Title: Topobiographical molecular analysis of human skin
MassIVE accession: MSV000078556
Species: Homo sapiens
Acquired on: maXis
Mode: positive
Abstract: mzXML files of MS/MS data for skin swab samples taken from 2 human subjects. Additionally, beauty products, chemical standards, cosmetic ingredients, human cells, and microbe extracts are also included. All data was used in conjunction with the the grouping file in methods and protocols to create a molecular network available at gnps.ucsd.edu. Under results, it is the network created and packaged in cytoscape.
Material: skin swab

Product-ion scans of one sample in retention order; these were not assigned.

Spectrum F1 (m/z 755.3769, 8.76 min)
107.089 : 60; 138.065 : 67; 147.117 : 51; 261.151 : 62; 265.179 : 54
272.087 : 60; 283.261 : 60; 337.102 : 1000; 338.106 : 268; 339.108 : 91
351.195 : 56; 365.132 : 109; 375.171 : 58; 441.296 : 69; 618.518 : 56
702.570 : 54; 752.621 : 71; 753.484 : 62

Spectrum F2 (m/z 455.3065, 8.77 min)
107.083 : 75; 133.084 : 82; 147.078 : 82; 148.119 : 95; 157.090 : 82
175.013 : 1000; 175.141 : 85; 185.136 : 78; 193.022 : 211; 225.192 : 105
233.080 : 85; 277.220 : 88; 289.246 : 78; 315.170 : 126; 379.852 : 82
403.238 : 88; 441.298 : 102; 453.369 : 109

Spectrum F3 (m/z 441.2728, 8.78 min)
95.084 : 67; 119.086 : 82; 135.114 : 64; 145.123 : 70; 161.132 : 64
175.013 : 152; 182.897 : 85; 189.166 : 64; 197.137 : 88; 231.172 : 67
263.236 : 117; 301.283 : 76; 307.260 : 1000; 307.328 : 70; 308.267 : 120
310.282 : 70; 329.234 : 73; 427.392 : 73

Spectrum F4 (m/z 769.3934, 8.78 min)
145.126 : 49; 163.074 : 102; 173.151 : 102; 202.157 : 46; 214.161 : 44
233.174 : 48; 270.724 : 55; 283.277 : 44; 298.745 : 51; 328.268 : 44
353.076 : 64; 365.134 : 1000; 366.138 : 322; 367.144 : 57; 398.743 : 44
482.372 : 55; 766.537 : 55; 766.646 : 57

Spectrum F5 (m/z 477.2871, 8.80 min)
116.052 : 566; 117.091 : 434; 133.102 : 472; 137.125 : 434; 156.134 : 415
172.114 : 490; 173.094 : 396; 173.115 : 396; 175.020 : 453; 187.154 : 396
196.990 : 642; 198.186 : 396; 255.177 : 396; 277.213 : 377; 297.221 : 377
337.151 : 1000; 338.154 : 490; 475.354 : 510

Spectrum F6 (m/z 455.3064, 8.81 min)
141.113 : 44; 175.014 : 1000; 176.018 : 168; 193.025 : 112; 315.167 : 55

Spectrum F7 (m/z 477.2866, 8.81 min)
147.114 : 233; 155.105 : 214; 176.023 : 243; 177.019 : 194; 183.137 : 204
189.093 : 204; 197.021 : 262; 235.048 : 194; 241.153 : 485; 242.160 : 272
271.215 : 272; 298.222 : 233; 337.151 : 1000; 338.151 : 408; 354.975 : 204
391.319 : 223; 420.038 : 204; 475.365 : 320

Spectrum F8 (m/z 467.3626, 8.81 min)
146.091 : 313; 163.074 : 359; 172.118 : 328; 203.128 : 422; 229.989 : 328
235.167 : 297; 235.210 : 328; 245.190 : 313; 261.096 : 344; 268.143 : 359
269.246 : 672; 283.264 : 313; 313.314 : 375; 323.113 : 422; 360.020 : 328
427.268 : 563; 428.275 : 469; 465.369 : 1000

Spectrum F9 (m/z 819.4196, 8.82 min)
163.076 : 48; 175.015 : 53; 365.134 : 1000; 366.135 : 172; 367.140 : 113

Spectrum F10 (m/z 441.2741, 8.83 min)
105.033 : 485; 109.101 : 323; 111.109 : 353; 145.119 : 323; 149.127 : 323
150.127 : 412; 161.094 : 323; 177.162 : 323; 191.181 : 338; 195.169 : 338
197.123 : 323; 227.136 : 397; 257.264 : 382; 261.266 : 338; 299.174 : 485
301.138 : 338; 307.256 : 1000; 426.354 : 397

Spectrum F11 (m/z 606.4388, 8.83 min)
115.109 : 456; 173.150 : 789; 233.170 : 351; 261.106 : 325; 298.745 : 342
313.268 : 421; 327.764 : 360; 337.103 : 289; 365.133 : 1000; 366.140 : 333
367.138 : 298; 597.948 : 833; 598.448 : 263; 598.964 : 298; 599.452 : 351
600.417 : 412; 603.496 : 298; 604.466 : 325

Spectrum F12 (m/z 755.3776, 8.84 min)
337.103 : 1000; 338.106 : 169; 365.129 : 105; 441.289 : 45; 443.349 : 42
477.327 : 55

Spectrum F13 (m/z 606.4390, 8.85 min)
115.109 : 187; 117.091 : 156; 173.152 : 506; 175.129 : 147; 231.194 : 107
269.717 : 147; 289.237 : 166; 365.133 : 445; 366.139 : 261; 427.299 : 104
597.954 : 1000; 598.454 : 445; 598.956 : 288; 599.471 : 113; 600.441 : 187
600.933 : 193; 601.436 : 129; 604.529 : 126

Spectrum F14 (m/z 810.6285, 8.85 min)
145.121 : 1000; 163.073 : 331; 175.013 : 331; 217.178 : 388; 255.237 : 155
289.238 : 269; 290.241 : 188; 315.170 : 188; 337.105 : 212; 343.151 : 269
355.279 : 257; 361.290 : 363; 365.137 : 302; 433.342 : 196; 455.320 : 396
577.467 : 135; 793.634 : 155; 794.647 : 143

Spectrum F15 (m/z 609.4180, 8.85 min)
115.110 : 118; 173.152 : 219; 175.131 : 80; 214.155 : 116; 233.175 : 82
269.719 : 186; 272.191 : 76; 327.759 : 76; 423.360 : 160; 597.953 : 672
598.457 : 302; 598.954 : 137; 600.428 : 132; 600.934 : 203; 606.464 : 927
606.969 : 1000; 607.420 : 391; 607.470 : 700

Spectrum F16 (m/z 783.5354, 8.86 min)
115.111 : 42; 117.090 : 85; 173.152 : 88; 231.192 : 56; 233.170 : 47
365.134 : 1000; 366.138 : 302; 780.594 : 427; 781.096 : 431; 781.596 : 222

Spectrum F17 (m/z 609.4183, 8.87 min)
115.109 : 140; 117.090 : 89; 173.153 : 259; 233.174 : 74; 269.714 : 60
423.361 : 286; 424.362 : 61; 597.954 : 420; 598.456 : 254; 598.956 : 112
599.458 : 73; 600.431 : 138; 600.930 : 104; 601.436 : 64; 606.468 : 1000
606.968 : 857; 607.417 : 408; 607.470 : 542

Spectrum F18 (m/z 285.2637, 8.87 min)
103.075 : 176; 107.967 : 98; 111.078 : 102; 117.090 : 188; 121.103 : 86
129.091 : 184; 157.118 : 111; 167.144 : 98; 171.141 : 86; 174.153 : 86
187.167 : 94; 219.211 : 107; 257.247 : 1000; 258.248 : 426; 265.146 : 90
275.254 : 467; 283.148 : 131; 283.261 : 94

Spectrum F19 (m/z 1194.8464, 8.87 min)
97.102 : 253; 101.100 : 279; 115.110 : 1000; 117.087 : 253; 173.151 : 810
174.150 : 279; 217.080 : 279; 231.194 : 468; 233.084 : 266; 283.064 : 266
295.066 : 329; 357.114 : 253; 369.792 : 253; 371.790 : 279; 435.893 : 253
587.437 : 291; 1028.798 : 291; 1170.765 : 266

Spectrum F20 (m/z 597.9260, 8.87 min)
111.044 : 235; 115.110 : 314; 141.111 : 1000; 173.152 : 657; 175.131 : 211
185.132 : 235; 231.193 : 255; 232.185 : 216; 233.175 : 206; 269.717 : 740
270.219 : 309; 298.740 : 177; 301.216 : 196; 307.245 : 181; 327.756 : 206
347.268 : 230; 563.490 : 206; 581.391 : 216

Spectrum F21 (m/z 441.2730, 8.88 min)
105.066 : 521; 133.093 : 417; 175.017 : 437; 176.021 : 479; 197.130 : 396
199.173 : 500; 208.172 : 417; 211.206 : 333; 217.195 : 500; 279.798 : 437
299.169 : 1000; 307.266 : 292; 315.154 : 437; 325.024 : 396; 357.343 : 417
421.421 : 417

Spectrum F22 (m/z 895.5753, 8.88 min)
191.138 : 91; 216.919 : 88; 233.223 : 81; 283.260 : 208; 366.146 : 110
407.289 : 81; 441.297 : 1000; 442.300 : 451; 443.303 : 120; 455.327 : 117
477.307 : 636; 478.310 : 149; 481.361 : 192; 482.381 : 101; 543.281 : 91
892.736 : 114; 892.782 : 91; 893.740 : 101

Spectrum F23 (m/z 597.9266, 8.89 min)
112.087 : 199; 115.110 : 388; 117.088 : 424; 141.112 : 743; 173.152 : 1000
175.129 : 290; 231.196 : 272; 232.202 : 163; 233.172 : 706; 239.163 : 167
241.196 : 210; 269.715 : 410; 270.219 : 214; 298.741 : 315; 301.221 : 174
328.263 : 170; 560.504 : 217; 595.433 : 210

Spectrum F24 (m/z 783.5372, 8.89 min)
115.111 : 70; 117.090 : 66; 173.151 : 85; 231.196 : 45; 365.134 : 1000
366.137 : 243; 455.325 : 54; 780.596 : 400; 781.092 : 449; 781.594 : 208

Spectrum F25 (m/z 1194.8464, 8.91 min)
115.071 : 229; 115.113 : 490; 117.089 : 469; 173.152 : 1000; 176.134 : 250
233.173 : 344; 289.245 : 313; 309.122 : 229; 405.327 : 354; 456.329 : 261
495.331 : 261; 533.403 : 250; 551.317 : 313; 579.448 : 240; 605.398 : 354
615.789 : 271; 774.694 : 281; 1192.892 : 427

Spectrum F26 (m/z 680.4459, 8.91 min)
251.044 : 171; 261.109 : 290; 283.261 : 98; 327.076 : 289; 328.077 : 105
337.102 : 487; 338.104 : 102; 365.134 : 1000; 366.135 : 285; 383.139 : 467
384.141 : 172; 439.202 : 328; 440.201 : 144; 495.262 : 157; 607.383 : 95
663.454 : 936; 664.457 : 349; 665.464 : 95

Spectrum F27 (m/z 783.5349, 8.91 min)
115.110 : 58; 117.089 : 55; 173.152 : 107; 365.134 : 1000; 366.138 : 357
455.321 : 60; 780.591 : 507; 781.096 : 528; 781.596 : 286

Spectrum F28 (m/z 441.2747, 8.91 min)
160.089 : 833; 170.118 : 959; 239.141 : 833; 247.067 : 833; 299.179 : 1000
300.184 : 833; 315.154 : 625; 418.275 : 792; 438.504 : 750; 439.348 : 833

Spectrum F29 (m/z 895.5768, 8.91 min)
145.124 : 76; 170.113 : 73; 175.020 : 73; 233.078 : 113; 283.267 : 140
441.296 : 1000; 442.300 : 299; 443.312 : 101; 453.352 : 79; 477.308 : 454
478.309 : 210; 482.320 : 76; 546.426 : 82; 571.445 : 76; 611.922 : 107
685.426 : 79; 890.234 : 79; 893.752 : 152

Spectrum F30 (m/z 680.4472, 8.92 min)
251.046 : 79; 261.109 : 211; 262.107 : 85; 327.078 : 253; 337.103 : 475
338.111 : 112; 365.134 : 866; 366.137 : 230; 383.140 : 348; 384.146 : 65
439.201 : 400; 440.204 : 86; 495.265 : 220; 496.264 : 105; 607.393 : 120
663.451 : 1000; 664.456 : 473; 665.455 : 107

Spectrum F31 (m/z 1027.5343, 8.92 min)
365.135 : 1000; 366.138 : 284; 367.142 : 69; 664.461 : 59; 685.433 : 142
686.441 : 61

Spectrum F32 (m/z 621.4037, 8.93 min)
109.100 : 303; 165.926 : 329; 173.155 : 487; 219.056 : 263; 247.931 : 316
249.059 : 276; 251.163 : 303; 274.921 : 303; 315.136 : 263; 339.230 : 290
365.133 : 290; 405.313 : 276; 479.987 : 316; 567.332 : 316; 577.741 : 276
618.387 : 303; 619.413 : 1000; 619.629 : 355

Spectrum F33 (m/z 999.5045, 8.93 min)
337.103 : 1000; 338.106 : 300; 339.108 : 48; 495.263 : 46; 545.394 : 94
685.440 : 205; 686.442 : 46

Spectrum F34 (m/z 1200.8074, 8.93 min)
115.111 : 220; 159.138 : 133; 173.147 : 127; 243.098 : 156; 244.120 : 127
274.892 : 127; 421.340 : 133; 441.297 : 139; 523.424 : 191; 663.269 : 139
686.439 : 254; 748.585 : 139; 1195.915 : 618; 1196.016 : 191; 1196.911 : 1000
1197.906 : 520; 1198.914 : 318; 1199.098 : 133

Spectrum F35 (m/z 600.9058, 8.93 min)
173.152 : 490; 174.154 : 179; 185.131 : 232; 225.075 : 344; 231.195 : 288
233.174 : 367; 251.182 : 172; 269.720 : 292; 270.222 : 169; 291.219 : 176
301.215 : 232; 327.760 : 292; 365.135 : 464; 366.137 : 179; 583.421 : 176
597.955 : 715; 598.456 : 1000; 598.958 : 450

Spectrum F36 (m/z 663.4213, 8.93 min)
175.012 : 101; 251.047 : 198; 297.280 : 135; 325.200 : 232; 327.075 : 1000
328.085 : 118; 363.253 : 97; 366.146 : 139; 383.142 : 456; 384.148 : 232
439.202 : 435; 440.204 : 127; 441.296 : 139; 495.265 : 118; 607.392 : 485
608.395 : 198; 609.390 : 169; 661.452 : 122

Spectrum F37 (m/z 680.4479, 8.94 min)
251.047 : 55; 261.109 : 145; 262.114 : 45; 327.077 : 231; 337.104 : 242
338.108 : 83; 365.136 : 455; 366.137 : 113; 383.140 : 333; 384.141 : 156
439.203 : 266; 440.207 : 115; 495.269 : 128; 496.269 : 49; 607.394 : 123
663.454 : 1000; 664.457 : 442; 665.459 : 140

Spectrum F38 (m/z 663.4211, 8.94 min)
183.099 : 102; 247.928 : 111; 251.045 : 262; 252.051 : 169; 327.077 : 964
328.081 : 218; 338.107 : 111; 365.139 : 133; 383.138 : 1000; 384.145 : 449
439.207 : 631; 441.293 : 138; 477.306 : 107; 495.261 : 351; 551.329 : 329
607.385 : 458; 608.397 : 387; 623.937 : 107

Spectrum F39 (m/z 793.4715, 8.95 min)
130.071 : 50; 160.107 : 52; 203.163 : 52; 224.150 : 56; 258.852 : 50
336.026 : 54; 337.104 : 1000; 338.108 : 168; 365.146 : 75; 419.321 : 52
421.313 : 60; 480.406 : 75; 535.319 : 52; 681.380 : 73; 685.064 : 56
788.535 : 58; 789.557 : 62; 791.551 : 104

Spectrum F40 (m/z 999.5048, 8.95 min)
337.103 : 1000; 338.107 : 132; 339.109 : 59; 685.436 : 157; 686.442 : 72
687.437 : 41

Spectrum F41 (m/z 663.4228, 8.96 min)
117.089 : 89; 251.043 : 244; 327.077 : 1000; 328.077 : 313; 337.102 : 104
365.137 : 114; 383.138 : 715; 384.146 : 171; 439.202 : 535; 440.203 : 104
441.293 : 127; 495.261 : 266; 496.267 : 171; 551.321 : 209; 607.389 : 779
608.390 : 279; 609.399 : 120; 661.535 : 104

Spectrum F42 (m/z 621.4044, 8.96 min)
100.075 : 359; 177.091 : 269; 215.134 : 295; 227.202 : 282; 252.927 : 295
257.204 : 308; 287.149 : 282; 327.757 : 295; 365.132 : 487; 366.144 : 333
386.809 : 333; 393.307 : 308; 399.156 : 397; 535.461 : 308; 609.672 : 333
615.330 : 346; 617.532 : 346; 619.403 : 1000

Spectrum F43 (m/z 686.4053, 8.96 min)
185.114 : 500; 202.859 : 583; 262.208 : 625; 281.244 : 750; 307.151 : 708
328.068 : 875; 385.148 : 688; 411.360 : 646; 437.372 : 542; 441.211 : 688
442.217 : 604; 497.277 : 1000; 601.477 : 542; 609.422 : 646; 665.468 : 688
666.460 : 688; 683.472 : 646; 683.579 : 708

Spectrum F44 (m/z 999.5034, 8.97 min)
337.104 : 1000; 338.106 : 186; 339.110 : 46; 685.434 : 176; 686.438 : 86

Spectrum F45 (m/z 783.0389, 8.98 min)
115.110 : 90; 117.089 : 122; 173.153 : 247; 174.155 : 44; 231.195 : 55
233.173 : 54; 337.107 : 51; 365.134 : 1000; 366.138 : 172; 367.135 : 85
772.076 : 73; 780.593 : 957; 781.095 : 710

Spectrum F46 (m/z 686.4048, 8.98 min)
127.073 : 448; 149.025 : 465; 206.143 : 431; 215.166 : 690; 227.127 : 448
233.079 : 569; 233.168 : 621; 244.163 : 431; 267.154 : 1000; 272.206 : 465
330.075 : 483; 337.098 : 431; 385.144 : 500; 429.239 : 465; 625.670 : 448
665.457 : 604; 666.466 : 758; 667.448 : 517

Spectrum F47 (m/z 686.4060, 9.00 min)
111.046 : 385; 117.084 : 333; 141.050 : 321; 173.094 : 333; 173.155 : 372
233.074 : 1000; 251.187 : 321; 261.111 : 449; 267.158 : 385; 283.150 : 359
337.108 : 513; 368.133 : 321; 385.148 : 359; 439.202 : 410; 497.270 : 321
665.465 : 474; 666.460 : 333; 666.528 : 359

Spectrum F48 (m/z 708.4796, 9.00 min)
307.105 : 40; 327.076 : 71; 337.101 : 53; 365.135 : 1000; 366.137 : 239
367.141 : 47; 367.193 : 59; 383.137 : 201; 439.201 : 154; 440.202 : 45
495.266 : 135; 551.320 : 52; 607.388 : 40; 663.451 : 243; 664.451 : 152

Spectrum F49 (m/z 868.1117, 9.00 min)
115.110 : 1000; 117.090 : 432; 173.150 : 516; 231.191 : 337; 256.155 : 263
283.170 : 274; 290.121 : 263; 313.275 : 263; 337.099 : 516; 455.306 : 442
455.343 : 484; 468.990 : 284; 489.324 : 263; 524.286 : 274; 678.225 : 305
702.420 : 305; 786.552 : 390; 866.165 : 369

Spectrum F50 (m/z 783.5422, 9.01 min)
115.110 : 135; 117.087 : 83; 163.071 : 42; 173.152 : 250; 175.012 : 40
231.193 : 61; 233.171 : 103; 337.094 : 48; 365.134 : 1000; 366.136 : 296
367.140 : 40; 772.085 : 63; 780.233 : 48; 780.592 : 615; 781.093 : 772
781.596 : 361; 781.686 : 41

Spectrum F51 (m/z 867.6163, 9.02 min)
115.110 : 447; 117.091 : 1000; 173.151 : 723; 174.142 : 198; 175.132 : 560
231.193 : 553; 289.242 : 220; 337.105 : 489; 347.277 : 198; 365.131 : 220
396.918 : 177; 427.272 : 184; 441.289 : 213; 575.490 : 248; 606.459 : 184
786.033 : 177; 865.554 : 184; 865.644 : 262

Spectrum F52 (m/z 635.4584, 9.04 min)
115.110 : 618; 173.151 : 1000; 283.263 : 326; 308.245 : 337; 325.196 : 348
337.100 : 427; 365.772 : 348; 441.294 : 393; 511.878 : 405; 550.469 : 427
626.974 : 821; 627.474 : 787; 627.985 : 461; 629.950 : 596; 632.593 : 348
633.398 : 472; 633.442 : 618; 633.584 : 371

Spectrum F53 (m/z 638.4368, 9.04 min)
115.074 : 82; 115.111 : 232; 117.092 : 95; 173.150 : 269; 175.131 : 167
231.191 : 85; 298.733 : 85; 347.282 : 82; 395.363 : 82; 626.976 : 289
627.477 : 247; 627.972 : 112; 629.458 : 112; 629.944 : 160; 635.487 : 1000
635.987 : 933; 636.170 : 97; 636.487 : 723

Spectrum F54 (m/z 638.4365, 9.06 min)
115.110 : 50; 117.089 : 103; 173.153 : 153; 175.131 : 75; 231.194 : 116
241.195 : 49; 272.188 : 45; 298.734 : 47; 337.106 : 46; 356.776 : 47
626.972 : 168; 627.477 : 156; 627.979 : 57; 629.450 : 84; 630.956 : 48
635.488 : 1000; 635.990 : 912; 636.491 : 516

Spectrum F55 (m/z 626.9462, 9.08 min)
101.095 : 335; 115.112 : 387; 173.152 : 1000; 175.131 : 252; 231.193 : 297
233.173 : 368; 241.203 : 355; 253.072 : 277; 269.717 : 426; 270.225 : 277
289.241 : 290; 291.212 : 264; 298.739 : 258; 337.111 : 271; 356.776 : 264
365.130 : 284; 623.434 : 490; 624.801 : 277

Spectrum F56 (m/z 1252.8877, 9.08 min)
115.109 : 635; 118.098 : 519; 239.037 : 481; 261.113 : 442; 281.223 : 423
295.873 : 481; 311.153 : 404; 337.106 : 1000; 407.305 : 404; 456.992 : 423
478.759 : 423; 505.780 : 461; 535.366 : 442; 575.406 : 481; 642.532 : 423
658.510 : 442; 925.656 : 404; 1060.328 : 404

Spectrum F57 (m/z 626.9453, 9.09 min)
115.110 : 515; 117.089 : 531; 173.152 : 1000; 174.157 : 218; 231.196 : 374
232.200 : 214; 233.174 : 485; 243.170 : 233; 251.179 : 206; 269.716 : 263
272.198 : 263; 289.230 : 263; 298.743 : 271; 327.757 : 443; 337.101 : 202
356.784 : 302; 623.441 : 271; 624.443 : 252

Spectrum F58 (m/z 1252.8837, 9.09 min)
117.089 : 1000; 173.151 : 948; 175.136 : 431; 176.100 : 379; 220.144 : 397
231.187 : 362; 233.172 : 414; 256.175 : 448; 301.208 : 397; 309.276 : 759
313.272 : 465; 343.211 : 414; 499.167 : 362; 503.186 : 379; 512.446 : 379
564.523 : 362; 573.453 : 362; 944.345 : 379

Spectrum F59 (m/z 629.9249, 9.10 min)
115.111 : 292; 117.089 : 308; 173.153 : 664; 175.133 : 216; 214.159 : 216
231.193 : 644; 233.175 : 356; 269.717 : 528; 270.223 : 176; 272.194 : 332
283.261 : 384; 289.237 : 176; 337.102 : 296; 347.275 : 324; 405.320 : 236
626.977 : 996; 627.473 : 1000; 627.974 : 460

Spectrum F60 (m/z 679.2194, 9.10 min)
251.050 : 52; 261.108 : 45; 283.267 : 45; 327.076 : 45; 337.102 : 605
338.105 : 147; 365.135 : 1000; 366.138 : 264; 367.135 : 73; 383.139 : 64
384.138 : 47; 439.202 : 64; 496.275 : 40; 663.458 : 74; 677.375 : 57
